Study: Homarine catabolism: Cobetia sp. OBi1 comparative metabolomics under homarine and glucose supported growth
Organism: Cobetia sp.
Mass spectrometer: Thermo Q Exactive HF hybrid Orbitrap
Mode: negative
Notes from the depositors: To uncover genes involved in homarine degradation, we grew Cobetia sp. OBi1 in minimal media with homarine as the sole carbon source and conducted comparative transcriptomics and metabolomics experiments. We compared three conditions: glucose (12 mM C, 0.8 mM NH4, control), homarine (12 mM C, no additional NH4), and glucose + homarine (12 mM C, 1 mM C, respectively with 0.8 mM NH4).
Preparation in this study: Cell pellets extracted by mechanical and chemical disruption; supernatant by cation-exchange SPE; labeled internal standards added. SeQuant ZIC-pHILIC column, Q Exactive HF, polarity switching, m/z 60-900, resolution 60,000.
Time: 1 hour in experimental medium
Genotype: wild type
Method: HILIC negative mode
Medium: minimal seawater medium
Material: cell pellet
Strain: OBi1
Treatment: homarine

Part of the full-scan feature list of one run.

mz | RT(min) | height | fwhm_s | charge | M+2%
118.050 | 10.83 | 6.7e4 | 15 | - | -
283.638 | 10.83 | 5.5e4 | 15 | - | -
509.092 | 10.85 | 1.3e5 | 10 | - | -
348.870 | 10.85 | 1.3e5 | 70 | - | -
366.998 | 10.85 | 1.2e5 | 17 | - | -
613.130 | 10.85 | 1.2e5 | 12 | - | -
127.896 | 10.85 | 1.1e5 | 61 | - | -
61.027 | 10.85 | 7.9e4 | 18 | - | -
305.029 | 10.85 | 7.2e4 | 20 | - | -
200.997 | 10.85 | 7.2e4 | 89 | - | -
173.046 | 10.85 | 4.7e4 | 12 | - | -
129.055 | 10.85 | 4.5e4 | 17 | - | -
825.213 | 10.85 | 4.5e4 | 6 | - | -
105.018 | 10.87 | 2.5e5 | 31 | - | -
123.486 | 10.87 | 4.5e4 | 18 | - | -
61.998 | 10.88 | 1.6e5 | 11 | - | -
61.004 | 10.88 | 1.5e5 | 12 | - | -
345.050 | 10.88 | 1.1e5 | 18 | - | -
243.028 | 10.88 | 9.1e4 | 14 | - | -
61.036 | 10.88 | 8.6e4 | 33 | - | -
100.003 | 10.88 | 7.9e4 | 46 | - | -
159.011 | 10.88 | 4.0e4 | 18 | - | -
330.068 | 10.90 | 1.9e5 | 7 | - | -
454.121 | 10.90 | 1.5e5 | 6 | - | -
433.099 | 10.90 | 1.4e5 | 6 | - | -
141.001 | 10.90 | 1.2e5 | 63 | - | -
543.138 | 10.90 | 1.1e5 | 12 | - | -
137.035 | 10.90 | 9.4e4 | 4 | - | -
256.237 | 10.90 | 9.2e4 | 125 | - | -
212.017 | 10.90 | 5.2e4 | 13 | - | -
93.019 | 10.90 | 5.2e4 | 6 | - | -
115.014 | 10.90 | 4.3e4 | 18 | - | -
138.066 | 10.91 | 8.1e4 | 8 | - | -
76.987 | 10.91 | 8.0e4 | 7 | - | -
65.997 | 10.91 | 7.8e4 | 9 | - | -
134.071 | 10.91 | 6.9e4 | 5 | - | -
108.019 | 10.91 | 6.8e4 | 9 | - | -
69.008 | 10.91 | 5.7e4 | 9 | - | -
214.082 | 10.93 | 1.4e5 | 10 | - | -
90.009 | 10.93 | 9.3e4 | 9 | - | -
